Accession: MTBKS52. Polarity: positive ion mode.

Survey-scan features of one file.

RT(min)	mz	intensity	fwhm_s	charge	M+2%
1.44	348.076	2.7e1	2	-	-
1.44	113.969	2.3e1	10	-	-
1.44	125.031	1.6e1	4	-	-
1.44	432.977	8.1e0	3	-	-
1.45	158.973	1.6e1	4	-	-
1.45	155.006	1.4e1	6	-	-
1.45	130.971	1.4e1	3	-	-
1.45	365.103	1.2e1	3	-	-
1.46	152.063	8.1e0	5	-	-
1.46	428.027	7.1e0	4	-	-
1.46	186.954	6.1e0	6	-	-
1.47	308.099	2.3e1	5	-	-
1.47	189.047	2.1e1	5	-	-
1.47	102.095	1.9e1	9	-	-
1.47	148.063	1.6e1	4	-	-
1.47	212.958	1.1e1	2	-	-
1.48	443.975	1.6e1	4	-	-
1.48	444.973	1.3e1	4	-	-
1.49	247.142	4.3e1	3	-	-
1.49	673.201	3.8e1	3	-	-
1.49	445.984	1.2e1	3	-	-
1.49	588.073	1.0e1	3	-	-
1.50	175.031	3.8e1	4	-	-
1.50	322.599	2.7e1	4	-	-
1.50	447.002	1.1e1	5	-	-
1.50	127.044	6.1e0	3	-	-
1.51	394.990	4.1e1	2	-	-
1.51	201.961	3.0e1	2	-	-
1.51	589.071	1.0e1	3	-	-
1.51	492.917	1.0e1	4	-	-
1.51	348.080	4.4e1	4	-	-
1.52	291.972	2.0e1	6	-	-
1.53	453.004	1.3e1	3	-	-
1.55	175.028	9.1e0	3	-	-
1.56	130.971	1.6e1	12	-	-
1.56	256.139	3.9e1	7	-	-
1.56	158.966	1.7e1	8	-	-
1.56	140.958	5.1e0	3	-	-
1.57	135.945	7.6e0	5	-	-
1.60	115.048	9.1e0	2	-	-
1.60	153.055	6.1e0	6	-	-
1.61	130.055	3.4e1	8	-	-
1.62	170.090	1.2e1	4	-	-
1.62	289.017	5.1e0	3	-	-
1.62	117.023	6.1e0	3	-	-
1.64	256.978	1.3e1	4	-	-
1.65	113.968	3.4e1	8	-	-
1.66	128.033	5.1e0	2	-	-
1.67	139.004	1.5e1	3	-	-
1.67	104.110	9.1e0	4	-	-
1.67	135.952	7.6e0	5	-	-
1.69	130.050	1.8e1	2	-	-
1.69	111.026	5.4e0	5	-	-
1.70	158.969	2.7e1	13	-	-
1.70	128.955	2.2e1	4	-	-
1.70	276.010	9.1e0	2	-	-
1.70	130.068	7.3e0	3	-	-
1.70	118.951	5.1e0	3	-	-
1.72	113.967	3.2e1	7	-	-
1.73	322.598	2.6e1	5	-	-
1.73	155.006	2.0e1	9	-	-
1.73	127.045	1.0e1	5	-	-
1.73	193.938	9.1e0	4	-	-
1.73	145.955	8.7e0	4	-	-
1.73	141.004	6.1e0	4	-	-
1.73	202.967	6.1e0	5	-	-
1.73	365.111	5.1e0	5	-	-
1.73	143.967	1.4e1	8	-	-
1.74	102.096	1.5e1	7	-	-
1.74	643.170	1.4e1	4	-	-
1.74	245.010	1.1e1	5	-	-
1.74	142.965	8.1e0	6	-	-
1.76	107.073	5.6e0	4	-	-
1.77	107.956	5.1e0	3	-	-
1.78	260.982	5.1e0	3	-	-
1.79	348.085	1.0e1	4	-	-
1.79	381.091	6.4e0	5	-	-
1.80	117.942	1.2e1	10	-	-
1.80	118.946	8.1e0	3	-	-
1.80	696.090	7.1e0	5	-	-
1.81	113.971	2.9e1	9	-	-
1.81	158.970	2.8e1	3	-	-
1.82	514.136	2.9e1	3	-	-
1.82	172.067	1.3e1	4	-	-
1.82	278.574	9.1e0	5	-	-
1.83	128.959	2.2e1	8	-	-
1.83	112.964	9.1e0	5	-	-
1.83	515.127	1.0e1	4	-	-
1.83	145.056	6.3e0	3	-	-
1.84	158.967	3.1e1	2	-	-
1.84	130.970	1.7e1	6	-	-
1.84	333.157	1.3e1	3	-	-
1.85	155.008	2.1e1	3	-	-
1.86	229.163	3.9e1	6	-	-
1.88	666.083	3.3e1	3	-	-
1.89	130.054	3.9e1	12	-	-
1.89	615.178	3.6e1	3	-	-
1.89	538.139	3.1e1	5	-	-
1.89	119.053	2.9e1	4	-	-
1.89	182.973	7.1e0	3	-	-
1.92	149.954	4.1e0	4	-	-
1.93	229.160	2.2e1	3	-	-
1.94	155.005	2.5e1	5	-	-
1.94	169.019	2.9e1	5	-	-
1.94	102.095	1.7e1	6	-	-
1.96	145.935	8.1e0	2	-	-
1.98	158.963	2.7e1	4	-	-
2.00	130.975	2.0e1	13	-	-
2.00	128.958	2.0e1	6	-	-
2.00	241.168	2.3e1	5	-	-
2.00	186.960	1.4e1	6	-	-
2.01	311.126	1.9e1	3	-	-
2.01	111.027	9.7e0	9	-	-
2.02	307.081	2.3e1	7	-	-
2.02	139.032	7.1e0	4	-	-
2.03	143.967	1.2e1	6	-	-
2.04	129.105	5.1e0	6	-	-
2.05	133.112	4.2e1	3	-	-
2.07	137.078	5.0e0	6	-	-
2.09	114.974	1.5e1	12	-	-
2.09	145.931	7.1e0	4	-	-
2.09	304.202	4.2e0	3	-	-
2.10	241.160	1.6e1	5	-	-
2.11	112.969	5.7e0	3	-	-
2.12	155.008	3.5e1	19	-	-
2.12	246.157	1.3e1	3	-	-
2.15	186.964	1.8e1	6	-	-
2.16	128.961	3.0e1	8	-	-
2.16	143.035	9.4e0	5	-	-
2.17	201.015	1.0e1	5	-	-
2.17	333.184	7.3e0	3	-	-
2.18	143.965	9.3e0	5	-	-
2.19	107.074	8.1e0	2	-	-
2.19	111.986	8.0e0	5	-	-
2.20	481.119	2.9e1	3	-	-
2.21	130.059	5.1e0	7	-	-
2.21	140.953	5.1e0	3	-	-
2.22	102.096	2.6e1	4	-	-
2.22	201.011	1.3e1	5	-	-
2.22	145.936	8.1e0	4	-	-
2.23	128.957	2.6e1	14	-	-
2.25	112.965	6.1e0	8	-	-
2.27	130.973	2.7e1	12	-	-
2.27	102.095	2.3e1	22	-	-
2.27	132.102	6.8e0	4	-	-
2.27	303.168	5.1e0	4	-	-
2.27	351.111	8.6e0	3	-	-
2.28	358.217	8.2e0	4	-	-
2.30	357.035	6.1e0	3	-	-
2.31	158.010	6.5e0	3	-	-
2.31	181.056	4.4e0	4	-	-
2.33	111.026	1.5e1	9	-	-
2.33	356.042	5.8e0	4	-	-
2.34	331.196	8.1e0	4	-	-
2.35	143.964	8.1e0	7	-	-
2.35	139.986	7.1e0	3	-	-
2.35	110.018	5.1e0	6	-	-
2.35	106.993	5.1e0	8	-	-
2.38	128.958	2.3e1	7	-	-
2.38	114.970	1.4e1	4	-	-
2.43	128.954	2.9e1	6	-	-
2.43	158.002	7.1e0	5	-	-
2.43	120.086	6.1e0	5	-	-
2.43	121.131	5.1e0	5	-	-
2.43	348.082	5.1e0	4	-	-
2.44	130.972	3.4e1	7	-	-
2.44	110.025	5.1e0	4	-	-
2.46	118.091	7.1e0	3	-	-
2.46	307.085	7.1e0	6	-	-
2.47	128.959	3.1e1	3	-	-
2.49	112.022	6.1e0	5	-	-
2.51	157.033	5.1e0	2	-	-
2.55	103.054	1.4e1	3	-	-
2.55	215.138	6.1e0	4	-	-
2.56	107.052	1.1e1	4	-	-
2.57	149.063	1.5e1	5	-	-
2.57	193.933	6.1e0	4	-	-
2.58	145.938	1.3e1	3	-	-
2.58	158.011	1.3e1	6	-	-
2.60	434.165	3.2e1	6	-	-
2.60	143.957	7.1e0	7	-	-
2.61	311.128	1.5e1	3	-	-
2.62	332.199	7.1e0	4	-	-
2.63	102.093	2.1e1	5	-	-
2.63	112.965	6.1e0	3	-	-
2.64	145.932	7.4e0	5	-	-
2.65	115.970	1.1e1	3	-	-
2.65	111.979	7.8e0	4	-	-
2.66	370.009	3.4e1	3	-	-
2.66	308.097	2.6e1	4	-	-
2.66	241.885	5.1e0	4	-	-
2.67	132.102	6.1e0	4	-	-
2.68	130.973	2.9e1	10	-	-
2.69	149.955	6.1e0	5	-	-
2.70	111.023	1.7e1	11	-	-
2.70	107.076	7.5e0	5	-	-
2.71	110.023	8.9e0	5	-	-
2.71	142.960	5.3e0	4	-	-
2.71	308.104	3.8e1	5	-	-
2.71	422.177	2.8e1	5	-	-
2.72	201.009	1.5e1	10	-	-
2.73	331.198	7.1e0	5	-	-
2.73	132.102	5.1e0	4	-	-
2.74	281.160	1.7e1	4	-	-
2.76	102.095	2.6e1	5	-	-
2.76	155.010	2.5e1	5	-	-
2.77	308.098	3.5e1	5	-	-
2.77	246.156	1.9e1	4	-	-
2.77	110.019	9.1e0	4	-	-
2.77	142.964	8.1e0	5	-	-
2.77	303.904	5.1e0	4	-	-
2.78	260.166	2.2e1	3	-	-
2.78	243.145	1.4e1	4	-	-
2.78	112.965	1.1e1	3	-	-
2.78	158.083	1.0e1	4	-	-
2.79	158.091	7.1e0	4	-	-
2.79	139.028	6.1e0	7	-	-
2.80	102.098	2.6e1	8	-	-
2.81	100.512	8.1e0	4	-	-
2.82	149.961	6.1e0	4	-	-
2.84	186.963	1.6e1	8	-	-
2.84	143.965	7.1e0	4	-	-
2.84	112.962	5.8e0	6	-	-
2.86	219.060	3.1e1	4	-	-
2.88	145.936	9.1e0	5	-	-
2.88	115.965	9.5e0	6	-	-
2.89	157.087	9.6e0	3	-	-
2.90	231.176	2.6e1	3	-	-
2.91	143.956	8.1e0	5	-	-
2.93	142.972	6.1e0	7	-	-
2.96	182.986	1.3e1	5	-	-
2.97	111.023	2.0e1	7	-	-
2.97	358.201	6.1e0	4	-	-
2.98	169.989	7.1e0	3	-	-
2.98	114.972	1.3e1	5	-	-
2.98	112.967	1.1e1	3	-	-
2.98	110.020	8.1e0	4	-	-
2.99	186.963	2.6e1	5	-	-
2.99	115.969	1.0e1	5	-	-
2.99	159.966	5.1e0	4	-	-
3.00	117.966	7.1e0	6	-	-
3.00	102.027	6.1e0	5	-	-
3.02	130.973	3.4e1	9	-	-
3.02	100.512	1.0e1	3	-	-
3.03	111.026	2.6e1	4	-	-
3.04	117.940	6.1e0	8	-	-
3.04	111.020	2.2e1	9	-	-
3.05	102.095	2.4e1	6	-	-
3.05	107.081	6.1e0	3	-	-
3.06	110.024	9.1e0	4	-	-
3.09	253.124	3.2e1	3	-	-
3.09	182.987	1.4e1	3	-	-
3.09	158.013	1.0e1	9	-	-
3.09	142.968	9.1e0	3	-	-
3.10	117.940	6.1e0	8	-	-
3.10	318.168	4.3e0	5	-	-
3.11	229.163	4.2e1	6	-	-
3.13	116.079	9.1e0	5	-	-
3.14	102.092	3.1e1	9	-	-
3.14	114.973	9.5e0	5	-	-
3.15	236.941	6.1e0	5	-	-
3.16	186.962	2.0e1	8	-	-
3.17	143.128	5.5e0	3	-	-
3.19	155.008	2.9e1	4	-	-
3.19	102.096	2.5e1	19	-	-
3.20	146.065	2.8e1	2	-	-
3.20	111.024	2.0e1	3	-	-
3.20	185.989	1.5e1	11	-	-
3.21	128.960	2.8e1	3	-	-
3.21	406.140	1.3e1	3	-	-
3.21	231.067	7.1e0	4	-	-
3.22	190.078	6.1e0	3	-	-
3.23	140.054	1.2e1	3	-	-
3.24	112.018	8.1e0	4	-	-
3.24	113.070	6.1e0	3	-	-
3.26	130.973	2.9e1	14	-	-
3.26	114.976	8.7e0	10	-	-
3.26	102.018	5.1e0	4	-	-
3.27	142.963	1.1e1	5	-	-
3.28	145.933	7.1e0	11	-	-
3.29	107.076	5.1e0	9	-	-
3.32	374.241	1.2e1	3	-	-
3.34	155.012	2.9e1	3	-	-
3.34	283.181	1.9e1	3	-	-
3.34	115.969	1.1e1	3	-	-
3.34	169.990	9.1e0	4	-	-
3.34	149.027	5.1e0	4	-	-
3.35	121.124	5.1e0	9	-	-
3.36	222.124	6.1e0	3	-	-
3.36	507.262	4.1e0	3	-	-
3.37	102.014	5.1e0	6	-	-
3.38	190.053	1.3e1	4	-	-
3.38	145.087	9.2e0	4	-	-
3.39	599.173	1.9e1	5	-	-
3.39	112.019	1.0e1	7	-	-
3.39	184.995	5.1e0	5	-	-
3.41	111.024	2.0e1	9	-	-
3.41	158.006	9.5e0	5	-	-
3.43	155.008	2.9e1	3	-	-
3.44	130.016	6.1e0	4	-	-
3.48	139.964	9.6e0	5	-	-
3.48	149.956	7.1e0	5	-	-
3.50	111.024	2.1e1	4	-	-
3.50	100.509	6.1e0	3	-	-
3.51	112.018	9.1e0	5	-	-
3.53	114.975	8.8e0	4	-	-
3.53	378.060	6.1e0	3	-	-
3.54	117.091	2.1e1	3	-	-
3.55	334.051	3.3e1	3	-	-
3.56	438.206	4.1e1	3	-	-
3.56	127.080	2.1e1	2	-	-
3.56	130.166	7.1e0	3	-	-
3.58	110.022	1.3e1	4	-	-
3.59	601.131	9.1e0	3	-	-
3.60	681.080	2.8e1	3	-	-
3.60	724.072	1.5e1	2	-	-
3.60	924.654	1.2e1	3	-	-
3.60	143.966	7.1e0	2	-	-
3.63	436.184	4.6e1	10	-	-
3.64	438.197	3.5e1	4	-	-
3.65	130.160	1.5e1	4	-	-
3.66	130.015	4.2e0	5	-	-
3.68	212.165	2.0e1	4	-	-
3.68	140.999	7.1e0	5	-	-
3.69	128.954	3.1e1	13	-	-
3.70	111.024	2.3e1	10	-	-
3.70	263.153	1.7e1	5	-	-
3.71	616.271	1.2e1	4	-	-
3.71	100.513	8.1e0	7	-	-
3.72	182.993	1.2e1	3	-	-
3.72	149.961	8.1e0	5	-	-
3.73	111.021	2.3e1	5	-	-
3.73	145.930	8.3e0	5	-	-
3.74	186.965	2.6e1	9	-	-
3.74	112.019	1.4e1	5	-	-
3.75	110.021	1.0e1	5	-	-
3.75	139.993	9.1e0	4	-	-
3.78	596.176	3.8e1	3	-	-
3.80	1216.237	4.2e1	6	-	-
3.80	1795.376	3.1e1	4	-	-
3.80	675.091	1.6e1	4	-	-
3.80	1193.294	1.4e1	3	-	-
3.81	338.558	3.2e1	6	-	-
3.81	293.126	2.3e1	3	-	-
3.81	724.084	1.5e1	4	-	-
3.81	339.555	1.3e1	7	-	-
3.81	1164.297	7.2e0	4	-	-
3.81	201.017	1.2e1	5	-	-
3.81	1219.254	6.1e0	3	-	-
3.82	634.552	1.7e1	3	-	-
3.83	727.211	3.4e1	3	-	-
3.83	102.096	3.1e1	33	-	-
3.84	925.131	1.4e1	4	-	-
3.85	680.078	4.1e1	3	-	-
3.86	408.188	4.6e1	8	-	-
3.86	635.092	3.2e1	4	-	-
3.87	600.122	4.1e1	2	-	-
3.87	1146.314	3.1e1	3	-	-
3.87	207.143	2.5e1	2	-	-
3.87	111.022	2.0e1	4	-	-
3.87	568.342	1.1e1	4	-	-
3.89	593.128	1.4e1	3	-	-
3.91	114.968	8.0e0	6	-	-
3.92	1274.225	4.4e1	3	-	-
3.92	100.514	6.1e0	3	-	-
3.92	333.049	1.9e1	3	-	-
3.94	545.041	1.8e1	3	-	-
3.96	155.005	2.2e1	6	-	-
3.97	757.233	4.5e1	3	-	-
3.97	111.982	9.1e0	7	-	-
3.97	143.961	6.1e0	4	-	-
3.98	111.023	2.8e1	15	-	-
3.99	114.974	5.1e0	6	-	-
4.00	582.156	3.6e1	3	-	-
4.00	130.014	8.1e0	2	-	-
4.01	191.153	1.0e1	3	-	-
4.02	130.972	2.6e1	22	-	-
4.02	112.021	1.3e1	12	-	-
4.03	185.997	1.0e1	8	-	-
4.03	579.150	6.1e0	4	-	-
4.03	209.160	2.4e1	3	-	-
4.04	660.807	1.1e1	4	-	-
4.05	1184.237	4.3e1	3	-	-
4.05	584.122	1.5e1	4	-	-
4.06	445.130	2.1e1	3	-	-
4.06	667.096	2.0e1	3	-	-
4.07	1520.302	2.2e1	2	-	-
4.07	1521.342	2.1e1	3	-	-
4.07	709.084	8.1e0	4	-	-
4.08	1294.198	2.6e1	4	-	-
4.08	100.512	6.1e0	8	-	-
4.08	478.574	1.7e1	3	-	-
4.08	481.986	1.3e1	4	-	-
4.09	293.078	2.7e1	4	-	-
4.09	184.983	9.3e0	4	-	-
4.09	361.054	7.2e0	3	-	-
4.10	481.102	2.0e1	3	-	-
4.11	431.104	3.3e1	2	-	-
4.11	612.168	2.5e1	4	-	-
4.12	151.046	3.0e1	2	-	-
